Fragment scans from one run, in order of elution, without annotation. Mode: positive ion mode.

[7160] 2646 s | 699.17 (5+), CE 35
521.547 100
637.507 19
817.860 78
849.739 46
981.365 14
1873.353 52
1932.343 30
1935.511 16
1962.745 14
1997.760 25

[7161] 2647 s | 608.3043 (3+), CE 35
498.969 37
565.591 37
570.332 39
596.395 100
596.997 78
657.379 63
747.472 55
748.213 85
822.418 39
834.684 52

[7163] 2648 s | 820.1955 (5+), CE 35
755.617 70
802.391 61
805.669 100
910.049 73
919.572 39
923.749 41
926.483 57
975.056 64
1976.344 89
1988.749 42

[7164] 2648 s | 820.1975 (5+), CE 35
802.130 65
805.795 100
909.556 72
919.363 44
926.721 51
963.381 42
974.741 94
1922.251 45
1966.425 58
1981.044 62

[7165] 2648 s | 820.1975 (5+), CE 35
755.453 40
802.143 43
805.567 93
890.932 31
909.423 43
910.055 44
926.027 50
974.559 68
1976.913 38
1996.288 100

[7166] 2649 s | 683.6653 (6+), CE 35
652.912 51
668.546 65
671.705 73
724.434 63
728.322 100
774.146 45
963.567 41
1903.616 82
1976.347 51
1983.841 66

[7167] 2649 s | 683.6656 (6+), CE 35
446.342 31
653.174 31
668.717 56
671.542 47
690.391 37
724.656 50
728.150 100
780.240 45
1976.300 36
1991.896 67

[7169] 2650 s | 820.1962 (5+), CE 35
755.704 22
802.140 36
805.703 100
905.439 21
909.799 57
926.351 49
975.004 31
1957.130 81
1958.600 27
1972.310 58

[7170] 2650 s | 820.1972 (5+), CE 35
802.329 9
805.706 15
900.943 10
909.760 21
926.021 13
974.869 17
1010.482 9
1894.363 18
1962.407 10
1999.270 100

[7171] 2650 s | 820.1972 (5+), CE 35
744.718 34
755.479 32
802.257 81
805.841 100
909.897 73
919.495 33
923.821 33
926.255 39
974.804 57
1997.914 33

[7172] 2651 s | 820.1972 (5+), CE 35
802.290 41
805.718 56
909.744 39
926.140 16
968.880 19
974.739 22
1908.311 43
1940.736 31
1977.655 100
1991.960 23

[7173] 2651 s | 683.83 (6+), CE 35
653.137 20
663.637 21
668.673 29
671.664 37
724.668 30
728.214 57
773.546 21
779.980 22
987.033 18
1993.805 100

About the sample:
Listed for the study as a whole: food metagenome, blank sample
Mass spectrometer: LTQ-FT (Thermo Fisher Scientific)
Sample: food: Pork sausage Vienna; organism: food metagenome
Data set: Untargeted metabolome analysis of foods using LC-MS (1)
